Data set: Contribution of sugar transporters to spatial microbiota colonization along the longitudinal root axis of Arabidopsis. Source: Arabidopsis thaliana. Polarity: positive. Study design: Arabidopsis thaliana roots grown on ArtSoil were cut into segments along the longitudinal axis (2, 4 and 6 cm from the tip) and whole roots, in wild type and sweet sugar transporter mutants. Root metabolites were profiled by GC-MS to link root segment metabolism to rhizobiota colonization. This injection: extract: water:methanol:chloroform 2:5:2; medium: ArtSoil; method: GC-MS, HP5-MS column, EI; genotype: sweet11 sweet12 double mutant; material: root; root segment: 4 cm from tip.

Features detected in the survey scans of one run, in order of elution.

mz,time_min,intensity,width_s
185.0,11.39,2.3e3,2
172.1,11.40,1.9e3,2
316.1,11.40,2.2e3,2
315.1,11.40,5.1e3,2
171.0,11.40,4.9e3,2
329.1,11.40,1.3e3,1
206.0,11.41,1.7e3,2
66.0,11.42,9.5e3,225
63.0,11.44,1.7e3,46
107.0,11.46,6.6e3,62
207.0,11.46,5.7e3,3
191.0,11.46,3.3e3,2
221.0,11.46,2.6e3,2
128.0,11.46,2.2e3,4
177.0,11.46,1.5e3,2
233.1,11.46,1.5e3,2
145.0,11.46,1.4e3,3
247.1,11.46,3.4e3,2
91.0,11.46,3.1e3,3
81.0,11.46,2.4e3,3
205.0,11.46,2.0e3,2
179.0,11.46,1.8e3,2
208.0,11.46,1.7e3,3
124.0,11.46,1.6e3,2
235.0,11.46,1.5e3,2
87.9,11.46,1.4e3,3
151.0,11.46,2.1e3,2
175.1,11.47,2.8e3,2
120.1,11.48,4.8e3,1
146.0,11.48,3.8e3,1
243.1,11.48,2.7e3,2
245.0,11.48,1.4e3,1
342.1,11.51,1.0e4,1
327.1,11.51,2.0e3,1
211.0,11.51,1.9e3,2
92.9,11.52,1.5e3,46
292.1,11.53,7.4e3,2
217.0,11.53,2.9e3,3
447.1,11.53,2.4e3,1
220.0,11.53,3.4e3,2
217.1,11.54,3.5e3,2
205.1,11.54,3.3e3,2
221.0,11.54,1.4e3,3
317.1,11.54,2.0e3,2
83.1,11.54,4.2e3,2
231.1,11.54,2.9e3,2
66.9,11.55,2.2e3,24
201.1,11.55,1.7e3,2
191.1,11.56,4.2e3,2
186.0,11.56,1.4e3,3
242.1,11.56,2.1e3,1
232.0,11.57,2.3e3,2
220.1,11.60,6.9e3,1
218.1,11.60,5.7e3,2
243.2,11.60,3.6e3,2
281.0,11.62,2.2e3,2
207.0,11.62,5.8e3,2
295.1,11.62,4.0e3,2
324.9,11.62,1.4e3,1
341.0,11.63,3.3e3,2
355.0,11.63,2.5e3,2
341.9,11.63,1.3e3,2
267.0,11.63,1.8e3,3
219.1,11.64,4.0e3,2
159.0,11.65,2.6e3,2
215.1,11.65,1.9e3,2
83.1,11.66,3.4e3,2
199.0,11.66,1.9e3,16
244.0,11.68,1.3e3,1
362.1,11.69,2.3e3,1
232.0,11.69,1.6e3,1
292.1,11.69,5.7e3,2
205.0,11.69,3.0e3,2
221.0,11.69,1.8e3,2
220.0,11.69,3.1e3,2
293.1,11.69,1.9e3,2
87.0,11.69,1.7e3,2
159.9,11.70,1.3e3,2
102.0,11.70,1.9e3,3
204.0,11.71,3.5e3,2
363.1,11.73,1.5e3,2
383.2,11.73,4.5e3,2
83.0,11.73,2.7e3,2
201.1,11.73,1.9e3,2
169.0,11.73,1.6e3,2
156.0,11.76,2.0e3,6
247.0,11.76,1.6e3,2
129.0,11.76,3.7e3,2
100.0,11.76,2.8e3,2
257.1,11.76,1.7e3,2
89.0,11.76,1.6e3,6
198.0,11.76,2.2e3,2
185.0,11.77,1.6e3,8
243.0,11.78,1.3e3,4
224.0,11.79,3.5e3,2
437.1,11.79,1.4e3,2
259.0,11.79,1.4e3,2
82.0,11.79,1.3e3,3
110.0,11.79,5.4e3,3
70.1,11.79,5.1e3,2
221.0,11.79,1.8e3,3
184.0,11.79,7.9e3,42
114.0,11.80,1.9e3,2
205.0,11.80,1.7e3,2
299.0,11.80,1.6e3,2
92.0,11.80,1.4e3,2
145.0,11.80,1.3e3,3
91.0,11.80,8.1e3,2
84.1,11.80,7.9e3,2
132.0,11.80,7.7e3,2
105.0,11.80,7.3e3,2
104.0,11.80,3.8e3,2
118.0,11.80,3.6e3,2
116.0,11.80,2.5e3,3
65.0,11.80,1.7e3,3
250.1,11.81,8.5e3,2
146.1,11.81,6.5e3,2
102.0,11.81,4.0e3,2
144.0,11.81,2.2e3,2
159.0,11.81,2.2e3,2
83.1,11.82,2.1e3,3
173.1,11.82,1.6e3,1
153.0,11.82,2.4e3,2
187.0,11.82,1.4e3,2
204.0,11.82,1.3e3,3
66.9,11.86,1.6e3,2
71.1,11.88,4.3e3,3
85.1,11.88,3.5e3,3
99.1,11.89,1.6e3,2
244.0,11.92,2.1e3,2
215.0,11.92,1.3e3,2
116.0,11.93,9.8e3,2
100.0,11.93,3.9e3,3
141.0,11.93,2.0e3,2
186.0,11.93,1.8e3,2
143.9,11.93,1.5e3,2
142.0,11.93,1.3e3,2
114.0,11.93,1.3e3,3
143.0,11.93,2.2e3,3
261.0,11.93,2.2e3,2
243.0,11.93,1.6e3,8
117.0,11.93,8.5e3,2
191.0,11.93,2.2e3,3
205.1,11.94,5.4e3,2
231.0,11.94,1.4e3,2
306.1,11.94,5.6e3,2
234.1,11.94,3.2e3,2
217.1,11.95,4.5e3,2
218.0,11.95,2.1e3,3
373.0,11.95,1.5e3,1
299.0,11.95,1.4e3,3
66.9,11.96,2.0e3,1
155.0,11.97,1.9e3,4
211.9,11.98,1.6e3,3
301.1,11.98,1.5e3,2
344.1,11.99,2.0e3,1
227.0,11.99,4.4e3,2
363.0,11.99,1.4e3,2
383.1,11.99,1.3e3,2
212.9,11.99,1.3e3,2
211.0,11.99,8.7e3,4
283.0,11.99,3.6e3,3
252.9,12.00,1.8e3,6
157.0,12.02,1.7e3,3
156.0,12.03,3.1e3,2
66.9,12.04,1.9e3,13
328.0,12.04,1.4e3,2
327.1,12.04,3.3e3,1
254.0,12.04,2.6e3,1
244.0,12.06,1.8e3,4
310.1,12.07,2.4e3,2
295.1,12.07,2.8e3,2
217.0,12.09,4.2e3,2
219.0,12.09,1.3e3,2
292.0,12.10,1.7e3,2
305.1,12.10,1.4e3,2
108.0,12.12,1.6e3,6
159.0,12.13,2.5e3,2
188.1,12.13,2.0e3,2
170.0,12.13,1.3e3,2
70.1,12.13,5.2e3,2
216.1,12.13,2.6e3,2
144.0,12.13,2.0e3,1
453.2,12.13,1.3e3,1
143.0,12.13,2.5e3,2
102.0,12.14,2.7e3,4
243.0,12.14,1.7e3,2
162.0,12.14,1.4e3,2
397.1,12.16,1.3e3,2
186.0,12.17,1.8e3,2
174.0,12.18,3.9e3,2
101.0,12.18,3.6e3,3
114.0,12.18,3.5e3,2
203.0,12.18,2.6e3,2
86.0,12.18,2.4e3,3
98.0,12.18,1.8e3,2
321.1,12.18,1.5e3,2
222.0,12.18,1.3e3,2
82.0,12.18,1.3e3,2
204.0,12.18,1.1e4,2
